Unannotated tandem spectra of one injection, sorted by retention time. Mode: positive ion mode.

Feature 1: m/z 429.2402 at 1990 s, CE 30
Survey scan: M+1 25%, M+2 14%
mz;Intensity
85.094;12
90.978;17
149.048;12
163.111;18
165.091;100
168.814;15
205.122;20
281.856;13
327.076;15

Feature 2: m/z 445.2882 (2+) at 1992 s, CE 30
mz;Intensity
69.071;5
71.086;10
73.029;11
80.055;5
87.045;11
89.061;100
91.591;17
102.068;8
124.081;7
133.086;73
134.090;6
139.112;9
149.118;11
177.113;29
199.127;7
203.128;61
204.132;13
359.030;8

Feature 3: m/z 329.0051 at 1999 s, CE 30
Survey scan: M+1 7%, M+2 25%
mz;Intensity
90.978;3
94.002;2
98.985;100
116.996;3
159.042;17
174.993;10
176.990;4
184.969;19
227.017;5
265.878;3
297.194;3

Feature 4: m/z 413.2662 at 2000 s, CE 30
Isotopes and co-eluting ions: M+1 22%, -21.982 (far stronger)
mz;Intensity
50.899;21
62.992;20
90.977;25
124.944;23
128.879;23
226.967;42
251.004;51
269.014;100
301.143;42
311.062;66
413.267;35

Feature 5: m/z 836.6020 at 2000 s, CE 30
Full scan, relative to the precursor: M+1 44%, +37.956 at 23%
mz;Intensity
62.984;2
86.097;7
122.888;3
125.000;3
184.074;100
185.077;4
222.089;5
281.235;4
282.108;3
774.311;4

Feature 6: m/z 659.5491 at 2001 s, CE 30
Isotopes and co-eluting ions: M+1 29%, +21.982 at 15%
mz;Intensity
69.071;27
106.066;33
250.253;61
308.294;35
309.942;21
490.413;23
516.515;100
517.521;41
534.526;42
640.439;23

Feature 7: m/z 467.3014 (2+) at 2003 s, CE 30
mz;Intensity
73.029;10
80.055;10
87.045;14
89.061;100
90.064;4
91.594;9
102.068;7
107.071;6
124.081;10
131.070;4
133.086;75
134.089;6
149.118;10
155.100;8
177.113;26
199.126;6
221.139;9
283.175;5

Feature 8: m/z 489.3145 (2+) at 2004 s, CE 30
mz;Intensity
73.029;11
80.055;8
87.045;17
89.061;100
91.594;7
102.068;10
117.091;5
124.081;9
131.071;5
133.086;86
134.089;5
149.117;16
155.099;9
168.108;6
177.113;34
199.126;7
221.140;11
327.255;6

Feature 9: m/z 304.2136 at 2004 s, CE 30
mz;Intensity
69.071;29
111.118;100
112.121;8
199.170;6

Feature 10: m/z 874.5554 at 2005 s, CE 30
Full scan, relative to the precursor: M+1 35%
mz;Intensity
61.057;10
86.097;37
100.083;13
118.856;12
146.982;100
242.898;13
307.029;11
308.142;13
370.365;13
601.523;17
623.502;54
624.501;18
747.490;30

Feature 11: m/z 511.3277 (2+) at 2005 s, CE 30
mz;Intensity
73.029;8
73.639;6
77.137;6
87.045;13
89.061;100
91.591;27
102.068;9
107.071;6
133.086;82
149.118;14
166.398;7
177.113;29
196.581;7
591.734;7

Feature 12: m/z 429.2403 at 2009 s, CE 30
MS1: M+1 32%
mz;Intensity
58.891;51
86.940;59
211.987;72
327.078;100

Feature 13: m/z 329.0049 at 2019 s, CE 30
mz;Intensity
81.071;2
90.866;2
90.977;3
98.985;100
120.907;2
128.101;3
159.042;14
174.993;8
176.989;4
184.970;20
223.905;3
227.017;10

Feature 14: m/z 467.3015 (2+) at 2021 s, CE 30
mz;Intensity
73.029;7
80.055;8
87.045;12
89.061;100
90.064;5
91.592;11
102.068;7
107.071;5
124.081;6
133.086;69
134.090;4
149.117;11
155.099;6
159.103;4
177.112;23
199.126;8
221.139;6
283.177;4

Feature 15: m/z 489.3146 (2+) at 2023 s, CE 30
mz;Intensity
73.029;8
80.055;8
87.045;9
89.061;100
91.593;8
102.068;6
107.071;9
124.081;6
131.071;5
133.086;73
134.090;6
146.094;6
149.118;15
155.099;5
177.112;32
221.138;10
283.172;4
327.254;7

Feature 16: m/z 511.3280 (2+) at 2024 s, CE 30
mz;Intensity
73.029;11
74.424;8
80.055;9
87.045;18
89.061;100
91.591;13
102.069;8
116.573;7
124.081;12
127.485;8
133.087;73
149.118;12
177.113;30
183.043;8
245.041;8
258.227;9
310.455;10
753.377;10

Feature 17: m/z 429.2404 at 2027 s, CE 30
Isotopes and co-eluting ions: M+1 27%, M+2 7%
mz;Intensity
51.899;40
90.977;77
237.773;57
327.078;100

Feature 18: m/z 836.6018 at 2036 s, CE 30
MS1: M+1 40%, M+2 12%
mz;Intensity
85.092;4
86.097;9
184.074;100
185.139;4
216.769;4
222.090;7
248.747;4
273.747;4
273.778;4
403.383;4
773.925;4

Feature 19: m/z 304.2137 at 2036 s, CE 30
mz;Intensity
69.071;31
111.117;100
112.121;7
199.170;6

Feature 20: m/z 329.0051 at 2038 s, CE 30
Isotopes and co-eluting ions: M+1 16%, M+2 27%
mz;Intensity
98.985;100
134.921;3
146.926;2
159.042;18
174.993;11
184.969;12
206.142;2
227.017;5
274.950;3

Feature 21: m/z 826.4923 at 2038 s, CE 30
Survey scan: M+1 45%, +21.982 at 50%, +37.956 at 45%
mz;Intensity
155.024;19
179.934;20
223.972;28
319.195;21
321.212;25
337.206;29
418.965;25
455.185;39
457.202;23
473.199;100
474.200;32
475.214;87
476.219;34
497.226;25
515.247;61
516.248;28
517.260;66
780.484;32

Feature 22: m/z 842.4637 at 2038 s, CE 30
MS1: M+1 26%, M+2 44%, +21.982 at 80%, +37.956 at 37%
mz;Intensity
84.019;36
85.121;37
110.002;37
127.998;42
335.170;100
471.159;67
471.876;41

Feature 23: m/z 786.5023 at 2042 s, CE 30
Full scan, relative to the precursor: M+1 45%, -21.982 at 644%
mz;Intensity
86.097;7
124.938;8
125.000;4
167.980;28
176.993;4
184.074;100
185.078;15
185.991;10
325.212;9
439.222;11
440.225;5
441.240;12
463.221;4
504.246;10
506.258;7
743.462;6
780.875;4
786.504;49

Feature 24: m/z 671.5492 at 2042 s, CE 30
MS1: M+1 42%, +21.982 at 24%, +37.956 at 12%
mz;Intensity
51.932;4
75.935;4
85.994;4
234.222;100
235.225;36
336.325;5
528.517;14
529.518;20

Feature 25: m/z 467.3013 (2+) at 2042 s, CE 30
mz;Intensity
73.029;12
80.055;10
87.045;14
89.061;100
91.595;8
102.068;14
107.071;8
124.081;4
131.070;5
133.086;89
146.094;5
149.118;11
155.100;6
177.112;31
177.126;4
199.126;4
221.139;9
283.177;4

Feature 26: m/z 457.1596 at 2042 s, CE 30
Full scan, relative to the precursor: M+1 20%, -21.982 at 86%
mz;Intensity
50.796;4
62.271;3
72.478;3
91.593;17
110.501;4
166.701;5
256.600;5
416.344;4
457.159;100

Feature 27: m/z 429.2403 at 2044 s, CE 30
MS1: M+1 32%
mz;Intensity
51.971;58
84.082;52
103.976;60
114.894;69
176.135;68
203.128;66
280.693;69
327.077;100
328.077;61
425.661;65

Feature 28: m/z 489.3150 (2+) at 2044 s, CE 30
mz;Intensity
73.029;11
73.066;5
80.055;7
87.045;12
89.061;100
91.590;12
91.596;18
102.068;15
107.071;7
124.081;5
133.086;90
134.089;9
149.119;8
155.099;10
177.112;31
199.126;5
221.140;5
327.254;6

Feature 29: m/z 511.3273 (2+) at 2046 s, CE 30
mz;Intensity
73.029;8
87.045;10
89.061;100
91.592;12
102.068;10
105.206;7
133.087;86
146.355;7
149.118;19
164.105;9
177.113;28
202.379;8
265.164;7
275.570;7
347.547;8
426.143;9
527.945;9

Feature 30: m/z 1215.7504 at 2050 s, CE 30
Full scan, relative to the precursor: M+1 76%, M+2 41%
mz;Intensity
110.954;7
184.162;7
433.871;7
684.922;7
738.914;7
1215.749;100

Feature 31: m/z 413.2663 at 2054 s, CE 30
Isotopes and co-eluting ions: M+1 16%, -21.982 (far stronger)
mz;Intensity
226.968;22
251.003;69
269.014;100
311.061;60
413.267;30

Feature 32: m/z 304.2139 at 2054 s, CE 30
mz;Intensity
69.071;28
111.117;100
112.121;8
199.170;8

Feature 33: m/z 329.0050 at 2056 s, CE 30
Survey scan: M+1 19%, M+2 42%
mz;Intensity
80.948;2
90.977;2
98.985;100
103.014;2
131.177;2
159.042;13
174.992;8
176.989;2
180.038;2
184.970;17
227.017;8
324.373;2

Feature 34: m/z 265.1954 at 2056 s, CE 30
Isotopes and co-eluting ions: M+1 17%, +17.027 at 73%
mz;Intensity
59.050;13
78.998;11
84.961;100
87.045;16
90.977;6
97.008;94
102.971;20
112.896;7
127.073;62
139.055;48
139.073;60
145.017;31
149.024;12
163.028;85
181.039;15
181.102;17
205.076;33
223.086;5

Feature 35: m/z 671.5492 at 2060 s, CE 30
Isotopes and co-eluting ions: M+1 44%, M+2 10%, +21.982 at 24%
mz;Intensity
54.007;5
70.958;7
76.993;8
112.843;7
206.191;100
207.194;36
234.222;33
235.226;10
244.025;8
281.884;8
323.774;7
382.766;7
441.925;8
528.513;22
529.518;19
530.527;15
553.630;8

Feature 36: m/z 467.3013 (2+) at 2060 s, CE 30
mz;Intensity
73.029;7
80.056;10
87.045;10
89.061;100
90.064;6
91.589;5
91.596;7
102.068;9
107.071;6
124.081;5
131.071;4
133.086;90
134.090;6
149.118;11
155.100;6
177.113;25
221.139;9
283.176;4

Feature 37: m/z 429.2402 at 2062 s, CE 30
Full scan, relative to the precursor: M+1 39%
mz;Intensity
52.872;21
65.517;20
91.594;100
129.827;21
145.247;23
156.533;25
157.798;28
313.717;26
380.518;25

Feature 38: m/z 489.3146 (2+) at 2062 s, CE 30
mz;Intensity
73.029;13
80.055;14
87.045;15
89.061;100
91.592;14
102.068;13
107.071;8
124.082;10
131.071;6
133.086;94
134.089;6
146.094;6
149.118;10
155.099;7
177.112;30
327.254;8
360.496;5
595.355;5

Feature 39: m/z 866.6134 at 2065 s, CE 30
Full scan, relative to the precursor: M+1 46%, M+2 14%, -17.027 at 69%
mz;Intensity
71.086;100
85.102;80
94.103;12
141.930;12
587.332;12
589.554;44
590.557;20
636.790;13
642.932;12

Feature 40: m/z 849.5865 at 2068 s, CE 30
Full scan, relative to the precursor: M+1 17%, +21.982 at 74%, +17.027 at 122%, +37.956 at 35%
mz;Intensity
71.086;100
85.102;70
139.163;27
184.073;31
433.364;31
760.244;36
770.167;36

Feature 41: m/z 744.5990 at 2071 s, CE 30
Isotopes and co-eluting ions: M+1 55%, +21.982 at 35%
mz;Intensity
184.074;100
224.237;12
236.238;69
298.956;7
312.282;6
315.286;8
351.902;6
623.975;7
649.981;7

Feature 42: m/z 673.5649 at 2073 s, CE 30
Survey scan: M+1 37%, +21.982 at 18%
mz;Intensity
50.053;15
64.062;15
68.029;15
69.070;19
93.889;17
236.238;67
264.269;62
352.710;22
530.528;88
531.531;100
548.540;59
549.546;52

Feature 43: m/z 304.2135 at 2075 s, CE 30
mz;Intensity
69.071;28
111.117;100
112.121;8
199.169;7

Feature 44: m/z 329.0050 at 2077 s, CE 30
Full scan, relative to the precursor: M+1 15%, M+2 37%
mz;Intensity
90.977;3
98.985;100
128.883;2
159.042;16
174.993;11
176.989;4
184.970;17
200.793;2
227.017;10
231.801;3

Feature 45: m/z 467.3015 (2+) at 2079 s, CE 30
mz;Intensity
73.029;8
73.065;4
80.055;8
87.045;12
89.061;100
90.064;5
91.591;12
102.068;10
107.071;6
124.081;7
133.086;84
134.089;5
149.118;14
155.099;4
177.113;31
221.139;8
283.175;4
757.667;3

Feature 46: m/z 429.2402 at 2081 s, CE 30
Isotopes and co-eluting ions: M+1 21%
mz;Intensity
86.097;41
111.129;25
213.787;27
313.206;100
314.210;37
321.211;38
331.217;46
339.221;64
355.253;66
373.263;42

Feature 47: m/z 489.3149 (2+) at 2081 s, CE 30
mz;Intensity
73.029;12
80.055;8
87.045;15
89.061;100
90.064;6
91.592;27
102.068;14
107.071;6
117.092;6
131.071;7
133.086;91
146.094;6
149.118;14
155.100;8
177.112;28
199.126;9
221.139;13
327.254;7

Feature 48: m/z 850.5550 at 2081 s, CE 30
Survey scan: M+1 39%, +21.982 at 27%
mz;Intensity
69.071;7
86.097;33
112.109;7
146.982;100
161.018;6
264.931;7
539.787;6
577.518;20
578.525;11
580.286;6
592.190;8
599.504;30
600.506;15
723.488;15
782.561;12

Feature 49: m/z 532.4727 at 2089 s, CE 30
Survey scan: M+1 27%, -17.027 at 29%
mz;Intensity
57.071;44
69.070;41
89.060;100
95.086;37
105.070;33
119.086;60
131.086;51
133.086;41
135.118;33
145.102;35
147.117;43
159.118;50
173.132;39
220.207;93
229.196;43
254.236;29
304.070;31
342.220;33

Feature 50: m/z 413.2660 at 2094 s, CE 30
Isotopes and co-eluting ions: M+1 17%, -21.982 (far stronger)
mz;Intensity
89.043;24
251.004;73
269.015;100
309.850;25
311.061;41
413.264;45

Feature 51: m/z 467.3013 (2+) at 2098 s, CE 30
mz;Intensity
73.029;7
73.066;4
80.055;10
87.045;14
89.061;100
90.064;5
91.595;17
102.068;13
107.071;4
124.081;10
133.086;81
146.094;4
149.118;11
175.097;4
177.113;21
199.126;5
203.128;3
221.139;5

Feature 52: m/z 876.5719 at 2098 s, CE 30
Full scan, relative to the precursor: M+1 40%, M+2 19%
mz;Intensity
83.087;6
86.097;36
109.103;5
146.982;100
162.956;8
219.951;5
340.904;4
354.196;5
504.343;11
603.533;21
604.533;7
625.517;43
626.517;17
704.194;5
749.506;20
750.511;8
808.579;14
838.484;6

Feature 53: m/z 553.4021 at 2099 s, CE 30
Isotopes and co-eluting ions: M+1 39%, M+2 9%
mz;Intensity
70.056;59
73.943;52
87.893;65
125.925;61
159.004;68
161.206;63
211.850;67
544.617;100

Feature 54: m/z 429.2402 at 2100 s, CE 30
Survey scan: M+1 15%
mz;Intensity
175.190;75
365.745;88
405.113;91
423.737;100

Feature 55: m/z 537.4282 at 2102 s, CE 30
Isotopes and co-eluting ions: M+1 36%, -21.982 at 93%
mz;Intensity
82.066;2
91.058;4
149.046;3
167.056;7
168.057;3
196.206;12
208.207;100
226.217;15
299.062;16
300.064;7
301.061;7
346.978;2
360.030;2
537.430;63

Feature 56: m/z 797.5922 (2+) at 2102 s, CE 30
mz;Intensity
125.000;3
146.982;19
162.956;7
184.074;100
185.077;5
339.292;2
504.346;8
603.536;7
604.547;3
625.518;20
626.520;8
739.470;4
749.511;9
750.518;4
786.596;4
808.586;9
809.588;6

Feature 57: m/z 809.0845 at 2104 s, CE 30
mz;Intensity
69.071;4
71.074;3
81.071;4
83.086;5
86.097;30
95.086;6
109.102;3
121.102;3
135.117;3
146.982;100
265.253;4
467.253;5
603.535;13
604.538;8
625.518;29
626.521;14
749.511;6
750.519;3

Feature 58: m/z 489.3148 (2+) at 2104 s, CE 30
mz;Intensity
73.029;12
80.055;13
87.045;16
89.061;97
90.064;5
91.590;10
91.596;7
102.068;6
124.081;10
131.072;7
133.087;100
149.118;12
155.099;15
177.112;30
207.101;19
283.176;7
327.256;7
388.573;5

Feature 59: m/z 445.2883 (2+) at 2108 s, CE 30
mz;Intensity
71.086;8
73.029;11
80.056;10
87.045;16
89.061;100
91.590;16
91.596;11
102.069;16
107.071;8
133.086;92
146.094;8
149.118;11
155.100;8
177.113;33
203.128;47
204.131;13
221.138;10
359.027;8

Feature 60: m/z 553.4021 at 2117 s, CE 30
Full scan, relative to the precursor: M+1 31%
mz;Intensity
86.983;91
152.813;80
232.115;91
410.070;85
505.727;100

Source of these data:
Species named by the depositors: Reticulitermes speratus
MS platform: Q Exactive
Sample: organism: Reticulitermes speratus; tissue: Soldier midgut content; isolate: SMC_MT548
Repository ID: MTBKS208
